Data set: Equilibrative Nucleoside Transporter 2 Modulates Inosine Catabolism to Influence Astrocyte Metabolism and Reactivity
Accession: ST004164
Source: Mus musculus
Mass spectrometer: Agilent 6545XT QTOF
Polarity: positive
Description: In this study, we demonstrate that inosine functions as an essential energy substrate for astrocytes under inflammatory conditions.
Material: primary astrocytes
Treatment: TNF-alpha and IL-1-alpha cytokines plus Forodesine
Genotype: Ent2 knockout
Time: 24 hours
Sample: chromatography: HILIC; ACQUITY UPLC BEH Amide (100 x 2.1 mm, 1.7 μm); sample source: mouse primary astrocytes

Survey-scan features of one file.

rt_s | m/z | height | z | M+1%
480 | 261.190 | 3.5e2 | - | -
480 | 287.208 | 5.6e2 | - | -
480 | 957.073 | 3.4e2 | - | -
481 | 780.066 | 4.8e2 | - | -
481 | 781.338 | 4.2e2 | - | -
481 | 1071.083 | 2.7e2 | - | -
482 | 857.571 | 1.3e3 | - | -
482 | 715.061 | 4.5e2 | - | -
482 | 107.086 | 2.6e2 | - | -
482 | 55.054 | 3.6e2 | - | -
483 | 781.884 | 3.7e2 | - | -
483 | 714.391 | 3.0e2 | - | -
483 | 1071.836 | 9.3e2 | - | -
483 | 1071.961 | 5.6e2 | - | -
483 | 954.304 | 2.4e2 | - | -
484 | 955.297 | 7.8e2 | - | -
484 | 781.791 | 6.3e2 | - | -
484 | 1074.083 | 4.1e2 | - | -
484 | 955.518 | 3.4e2 | - | -
484 | 957.295 | 4.3e2 | 3 | 92
484 | 122.096 | 3.7e2 | - | -
484 | 113.114 | 2.9e2 | - | -
485 | 955.075 | 8.6e2 | - | -
485 | 857.170 | 8.0e2 | - | -
485 | 1071.209 | 7.2e2 | - | -
485 | 109.101 | 4.9e2 | - | -
485 | 859.567 | 4.6e2 | - | -
485 | 957.405 | 4.0e2 | - | -
485 | 1071.585 | 1.2e3 | - | -
485 | 954.964 | 9.9e2 | - | -
485 | 1071.334 | 9.5e2 | - | -
485 | 781.335 | 3.4e2 | - | -
485 | 155.070 | 3.0e2 | - | -
486 | 779.338 | 1.2e3 | - | -
486 | 714.978 | 7.6e2 | - | -
486 | 859.768 | 5.7e2 | - | -
486 | 1074.459 | 4.5e2 | - | -
486 | 109.064 | 3.7e2 | - | -
486 | 716.642 | 3.5e2 | - | -
486 | 99.099 | 2.8e2 | - | -
486 | 952.299 | 1.4e3 | 3 | 193
486 | 1071.460 | 1.3e3 | - | -
486 | 857.771 | 6.5e2 | - | -
486 | 952.187 | 5.9e2 | - | -
486 | 956.849 | 5.3e2 | - | -
486 | 716.476 | 3.9e2 | - | -
486 | 142.142 | 2.1e2 | - | -
487 | 779.884 | 1.3e3 | - | -
487 | 714.811 | 1.3e3 | - | -
487 | 859.869 | 5.2e2 | - | -
487 | 956.961 | 4.5e2 | - | -
487 | 84.045 | 3.5e2 | - | -
487 | 141.091 | 3.0e2 | - | -
487 | 857.471 | 1.5e3 | - | -
487 | 857.872 | 4.2e2 | - | -
487 | 156.148 | 3.3e2 | - | -
487 | 859.373 | 3.0e2 | - | -
488 | 954.853 | 9.0e2 | 3 | 90
488 | 1074.207 | 5.8e2 | - | -
488 | 857.069 | 3.9e2 | - | -
488 | 112.076 | 2.9e2 | - | -
488 | 714.727 | 1.4e3 | - | -
488 | 1071.711 | 1.1e3 | - | -
488 | 857.671 | 1.0e3 | - | -
488 | 859.669 | 5.3e2 | - | -
488 | 957.183 | 3.7e2 | 3 | 126
488 | 130.159 | 3.7e2 | - | -
488 | 116.071 | 3.3e2 | - | -
488 | 954.632 | 2.9e2 | - | -
489 | 857.371 | 1.4e3 | - | -
489 | 714.560 | 1.1e3 | 3 | 128
489 | 909.940 | 8.0e2 | - | -
489 | 956.739 | 5.7e2 | - | -
489 | 819.148 | 5.6e2 | - | -
489 | 954.741 | 5.3e2 | - | -
489 | 137.097 | 3.4e2 | - | -
489 | 953.078 | 8.4e2 | - | -
489 | 779.975 | 8.4e2 | - | -
489 | 909.830 | 8.1e2 | - | -
489 | 909.718 | 5.6e2 | 3 | 141
489 | 910.273 | 5.5e2 | - | -
489 | 781.700 | 5.2e2 | - | -
489 | 953.190 | 4.9e2 | - | -
489 | 956.628 | 4.3e2 | - | -
489 | 1072.086 | 4.0e2 | - | -
490 | 714.644 | 1.3e3 | - | -
490 | 857.270 | 1.1e3 | - | -
490 | 714.477 | 7.3e2 | - | -
490 | 955.524 | 4.1e2 | - | -
490 | 781.882 | 3.7e2 | - | -
490 | 320.873 | 2.8e2 | - | -
490 | 779.246 | 6.4e2 | - | -
490 | 1023.432 | 3.1e2 | - | -
491 | 910.164 | 7.4e2 | - | -
491 | 153.091 | 4.0e2 | - | -
491 | 1023.681 | 3.3e2 | - | -
491 | 781.518 | 7.4e2 | - | -
491 | 818.947 | 4.5e2 | - | -
491 | 819.047 | 4.4e2 | - | -
491 | 714.392 | 3.4e2 | - | -
491 | 139.075 | 2.9e2 | - | -
492 | 1074.332 | 6.9e2 | - | -
492 | 781.427 | 6.5e2 | - | -
492 | 818.847 | 4.1e2 | - | -
492 | 955.410 | 4.7e2 | - | -
492 | 1074.083 | 4.1e2 | - | -
493 | 857.869 | 3.3e2 | - | -
494 | 79.054 | 2.8e2 | - | -
496 | 55.054 | 3.9e2 | - | -
497 | 152.070 | 3.6e2 | - | -
498 | 73.085 | 4.9e2 | - | -
498 | 122.096 | 2.7e2 | - | -
499 | 125.071 | 3.1e2 | - | -
499 | 84.045 | 3.0e2 | - | -
500 | 137.097 | 2.4e2 | - | -
500 | 109.064 | 3.1e2 | - | -
501 | 375.097 | 2.6e2 | - | -
502 | 130.159 | 4.0e2 | - | -
502 | 304.899 | 3.4e2 | - | -
502 | 251.982 | 2.4e2 | - | -
503 | 143.154 | 4.4e2 | - | -
504 | 235.060 | 2.7e2 | - | -
505 | 399.346 | 3.6e2 | - | -
505 | 156.149 | 3.0e2 | - | -
506 | 153.138 | 3.6e2 | - | -
507 | 84.045 | 4.4e2 | - | -
507 | 320.873 | 2.4e2 | - | -
508 | 111.080 | 5.7e2 | - | -
509 | 155.070 | 3.1e2 | - | -
510 | 137.097 | 3.2e2 | - | -
511 | 125.071 | 3.1e2 | - | -
512 | 901.743 | 3.6e2 | - | -
512 | 304.898 | 4.2e2 | - | -
512 | 79.054 | 3.7e2 | - | -
513 | 375.097 | 2.4e2 | - | -
516 | 901.746 | 4.2e2 | - | -
517 | 992.119 | 5.5e2 | - | -
517 | 143.154 | 3.7e2 | - | -
517 | 708.948 | 3.0e2 | - | -
517 | 826.935 | 3.9e2 | - | -
517 | 55.054 | 3.4e2 | - | -
517 | 156.961 | 3.3e2 | - | -
517 | 156.149 | 3.0e2 | - | -
517 | 421.328 | 3.0e2 | - | -
517 | 125.071 | 2.7e2 | - | -
518 | 194.117 | 9.7e2 | - | -
518 | 902.200 | 3.6e2 | - | -
519 | 77.038 | 5.7e2 | - | -
519 | 113.109 | 5.0e2 | - | -
520 | 127.074 | 3.9e2 | - | -
520 | 153.138 | 3.5e2 | - | -
521 | 902.290 | 3.6e2 | - | -
522 | 111.080 | 4.3e2 | - | -
522 | 79.054 | 2.5e2 | - | -
522 | 122.096 | 3.0e2 | - | -
523 | 100.076 | 3.2e2 | - | -
523 | 139.075 | 2.9e2 | - | -
524 | 992.419 | 2.6e2 | - | -
524 | 826.771 | 4.0e2 | - | -
524 | 143.154 | 3.0e2 | - | -
525 | 250.987 | 3.3e2 | - | -
526 | 763.404 | 3.6e2 | - | -
526 | 99.099 | 2.4e2 | - | -
526 | 708.874 | 4.4e2 | - | -
526 | 826.852 | 3.3e2 | - | -
528 | 132.076 | 2.7e2 | - | -
528 | 992.320 | 3.9e2 | - | -
528 | 55.054 | 3.6e2 | - | -
529 | 709.087 | 4.7e2 | - | -
529 | 109.064 | 4.3e2 | - | -
529 | 153.091 | 3.4e2 | - | -
529 | 165.054 | 2.9e2 | - | -
529 | 902.201 | 4.5e2 | - | -
529 | 708.804 | 3.4e2 | - | -
529 | 142.141 | 3.0e2 | - | -
530 | 130.159 | 3.4e2 | - | -
530 | 175.119 | 3.0e2 | - | -
530 | 421.328 | 3.3e2 | - | -
531 | 153.138 | 3.5e2 | - | -
531 | 129.101 | 3.0e2 | - | -
531 | 708.877 | 2.7e2 | - | -
532 | 111.081 | 5.3e2 | - | -
532 | 147.169 | 4.3e2 | - | -
532 | 137.097 | 3.4e2 | - | -
532 | 826.937 | 3.1e2 | - | -
533 | 143.154 | 3.8e2 | - | -
533 | 901.837 | 6.7e2 | - | -
533 | 763.479 | 5.2e2 | - | -
533 | 763.325 | 3.6e2 | - | -
534 | 992.020 | 6.0e2 | - | -
534 | 992.322 | 3.9e2 | - | -
534 | 84.045 | 3.6e2 | - | -
534 | 128.070 | 3.0e2 | - | -
534 | 991.920 | 4.6e2 | - | -
535 | 826.769 | 3.4e2 | - | -
535 | 174.160 | 7.1e2 | - | -
536 | 79.054 | 4.3e2 | - | -
536 | 261.191 | 3.4e2 | - | -
536 | 155.069 | 3.3e2 | - | -
537 | 511.199 | 5.4e2 | - | -
538 | 100.075 | 3.5e2 | - | -
538 | 992.219 | 5.0e2 | - | -
538 | 902.294 | 4.4e2 | - | -
538 | 130.159 | 3.3e2 | - | -
539 | 901.928 | 7.6e2 | - | -
539 | 707.261 | 6.5e2 | - | -
539 | 826.854 | 3.4e2 | - | -
539 | 902.019 | 7.5e2 | - | -
540 | 127.074 | 3.2e2 | - | -
540 | 158.080 | 2.8e2 | - | -
540 | 902.110 | 6.0e2 | - | -
540 | 177.094 | 4.9e2 | - | -
540 | 991.820 | 4.9e2 | - | -
541 | 901.746 | 4.7e2 | - | -
541 | 84.045 | 3.4e2 | - | -
542 | 263.145 | 1.1e3 | - | -
542 | 275.208 | 1.1e3 | - | -
542 | 143.154 | 2.6e2 | - | -
542 | 138.951 | 2.8e2 | - | -
542 | 83.050 | 2.7e2 | - | -
545 | 139.076 | 2.6e2 | - | -
545 | 826.937 | 4.6e2 | - | -
547 | 400.649 | 6.5e2 | - | -
547 | 111.080 | 4.8e2 | - | -
547 | 84.045 | 3.4e2 | - | -
548 | 127.075 | 3.6e2 | - | -
550 | 139.076 | 3.3e2 | - | -
551 | 1112.911 | 4.3e2 | - | -
552 | 153.091 | 3.6e2 | - | -
552 | 79.054 | 2.8e2 | - | -
553 | 1116.637 | 2.5e2 | - | -
553 | 73.085 | 3.5e2 | - | -
555 | 1116.367 | 3.1e2 | - | -
555 | 1112.727 | 2.7e2 | - | -
556 | 205.035 | 3.7e2 | - | -
558 | 109.064 | 4.3e2 | - | -
558 | 139.075 | 3.4e2 | - | -
558 | 252.163 | 1.2e3 | - | -
558 | 122.096 | 2.8e2 | - | -
559 | 112.076 | 3.0e2 | - | -
559 | 127.074 | 3.0e2 | - | -
560 | 1111.005 | 3.5e2 | - | -
560 | 55.054 | 3.9e2 | - | -
561 | 101.060 | 4.7e2 | - | -
561 | 111.081 | 4.4e2 | - | -
561 | 1114.361 | 3.4e2 | - | -
561 | 182.081 | 2.5e2 | - | -
562 | 1110.914 | 3.2e2 | - | -
562 | 153.138 | 2.8e2 | - | -
562 | 544.877 | 3.1e2 | - | -
562 | 1112.553 | 2.7e2 | - | -
563 | 320.873 | 3.0e2 | - | -
563 | 128.070 | 2.8e2 | - | -
564 | 127.075 | 3.4e2 | - | -
565 | 1114.547 | 3.3e2 | - | -
565 | 1114.633 | 3.3e2 | - | -
566 | 79.054 | 3.5e2 | - | -
566 | 139.075 | 2.6e2 | - | -
567 | 138.066 | 3.5e2 | - | -
568 | 421.328 | 3.1e2 | - | -
568 | 116.071 | 3.0e2 | - | -
568 | 84.045 | 3.9e2 | - | -
568 | 411.673 | 3.9e2 | - | -
569 | 1116.637 | 3.2e2 | - | -
569 | 73.085 | 2.9e2 | - | -
571 | 121.101 | 4.4e2 | - | -
571 | 122.096 | 3.2e2 | - | -
572 | 100.075 | 2.6e2 | - | -
572 | 330.232 | 1.4e3 | - | -
573 | 109.064 | 4.4e2 | - | -
573 | 137.097 | 3.0e2 | - | -
574 | 73.085 | 2.8e2 | - | -
575 | 130.141 | 2.6e2 | - | -
575 | 138.066 | 3.9e2 | - | -
575 | 153.091 | 3.1e2 | - | -
577 | 250.985 | 2.7e2 | - | -
578 | 147.169 | 2.7e2 | - | -
578 | 212.095 | 5.8e2 | - | -
579 | 79.054 | 3.8e2 | - | -
580 | 1114.638 | 3.2e2 | - | -
581 | 91.054 | 5.1e2 | - | -
582 | 81.913 | 6.6e2 | - | -
582 | 111.080 | 6.0e2 | - | -
582 | 112.077 | 3.5e2 | - | -
582 | 165.054 | 2.7e2 | - | -
583 | 138.066 | 4.6e2 | - | -
583 | 138.951 | 3.2e2 | - | -
584 | 130.159 | 3.8e2 | - | -
586 | 1110.732 | 3.6e2 | - | -
586 | 107.086 | 3.3e2 | - | -
587 | 250.986 | 2.8e2 | - | -
588 | 82.914 | 5.5e2 | - | -
588 | 79.054 | 3.0e2 | - | -
588 | 100.075 | 2.7e2 | - | -
590 | 109.064 | 3.7e2 | - | -
590 | 123.055 | 2.8e2 | - | -
591 | 139.075 | 3.4e2 | - | -
591 | 176.091 | 3.7e2 | - | -
592 | 205.035 | 4.7e2 | - | -
592 | 128.070 | 3.3e2 | - | -
592 | 152.070 | 3.1e2 | - | -
593 | 122.096 | 2.8e2 | - | -
593 | 375.097 | 3.2e2 | - | -
594 | 79.054 | 2.9e2 | - | -
595 | 138.951 | 3.0e2 | - | -
596 | 130.141 | 3.8e2 | - | -
596 | 137.097 | 3.5e2 | - | -
597 | 111.044 | 2.7e2 | - | -
598 | 111.080 | 5.1e2 | - | -
598 | 125.071 | 2.5e2 | - | -
599 | 413.264 | 2.8e2 | - | -
600 | 107.086 | 3.2e2 | - | -
600 | 203.222 | 4.2e2 | - | -
601 | 182.081 | 2.7e2 | - | -
602 | 153.138 | 2.3e2 | - | -
602 | 320.873 | 2.9e2 | - | -
602 | 100.075 | 2.7e2 | - | -
603 | 250.987 | 3.2e2 | - | -
603 | 111.044 | 3.3e2 | - | -
604 | 127.075 | 3.9e2 | - | -
604 | 243.218 | 4.4e2 | - | -
605 | 137.097 | 3.7e2 | - | -
605 | 153.090 | 3.2e2 | - | -
605 | 223.044 | 2.8e2 | - | -
606 | 320.873 | 3.1e2 | - | -
607 | 183.101 | 3.2e2 | - | -
607 | 130.159 | 3.1e2 | - | -
607 | 128.070 | 2.6e2 | - | -
607 | 55.054 | 3.5e2 | - | -
609 | 139.075 | 3.3e2 | - | -
609 | 107.086 | 2.9e2 | - | -
611 | 375.097 | 3.1e2 | - | -
613 | 79.054 | 3.9e2 | - | -
615 | 281.048 | 6.7e2 | - | -
616 | 156.961 | 4.8e2 | - | -
617 | 152.070 | 3.1e2 | - | -
617 | 125.071 | 2.5e2 | - | -
619 | 225.131 | 6.4e2 | - | -
619 | 107.086 | 3.5e2 | - | -
619 | 122.096 | 3.1e2 | - | -
619 | 55.054 | 2.9e2 | - | -
619 | 447.343 | 2.6e2 | - | -
620 | 320.873 | 3.5e2 | - | -
620 | 111.044 | 2.7e2 | - | -
622 | 109.064 | 4.1e2 | - | -
623 | 70.066 | 3.9e2 | - | -
623 | 413.264 | 2.8e2 | - | -
625 | 250.987 | 3.6e2 | - | -
625 | 128.070 | 3.3e2 | - | -
625 | 130.141 | 3.1e2 | - | -
626 | 196.168 | 2.5e2 | - | -
628 | 109.064 | 4.6e2 | - | -
628 | 139.075 | 3.8e2 | - | -
628 | 123.055 | 3.1e2 | - | -
628 | 119.087 | 2.6e2 | - | -
629 | 124.076 | 2.6e2 | - | -
630 | 223.044 | 3.0e2 | - | -
630 | 111.080 | 5.9e2 | - | -
631 | 155.069 | 3.4e2 | - | -
633 | 235.060 | 5.3e2 | - | -
633 | 183.101 | 2.9e2 | - | -
633 | 100.075 | 3.1e2 | - | -
633 | 107.086 | 2.9e2 | - | -
634 | 84.045 | 3.5e2 | - | -
635 | 184.073 | 3.6e2 | - | -
636 | 130.159 | 3.7e2 | - | -
636 | 137.096 | 3.1e2 | - | -
637 | 222.112 | 6.8e2 | - | -
637 | 119.087 | 2.5e2 | - | -
637 | 128.070 | 3.2e2 | - | -
638 | 55.054 | 3.7e2 | - | -
639 | 165.054 | 3.2e2 | - | -
639 | 138.951 | 3.0e2 | - | -
640 | 359.123 | 5.9e2 | - | -
640 | 425.361 | 2.6e2 | - | -
640 | 147.169 | 2.3e2 | - | -
641 | 78.985 | 1.1e3 | - | -
642 | 136.062 | 3.6e2 | - | -
642 | 111.080 | 4.8e2 | - | -
642 | 184.072 | 3.0e2 | - | -
644 | 413.265 | 2.6e2 | - | -
647 | 127.075 | 4.0e2 | - | -
647 | 155.069 | 3.6e2 | - | -
647 | 182.080 | 2.7e2 | - | -
648 | 84.045 | 4.6e2 | - | -
648 | 79.054 | 3.6e2 | - | -
648 | 250.987 | 3.1e2 | - | -
649 | 139.076 | 3.6e2 | - | -
651 | 104.106 | 4.0e2 | - | -
652 | 130.142 | 3.0e2 | - | -
652 | 107.086 | 2.4e2 | - | -
653 | 153.091 | 3.9e2 | - | -
654 | 152.070 | 3.3e2 | - | -
654 | 130.159 | 3.3e2 | - | -
654 | 138.066 | 3.1e2 | - | -
656 | 129.102 | 3.0e2 | - | -
657 | 100.075 | 3.8e2 | - | -
657 | 136.062 | 3.2e2 | - | -
657 | 250.986 | 3.0e2 | - | -
658 | 111.080 | 5.4e2 | - | -
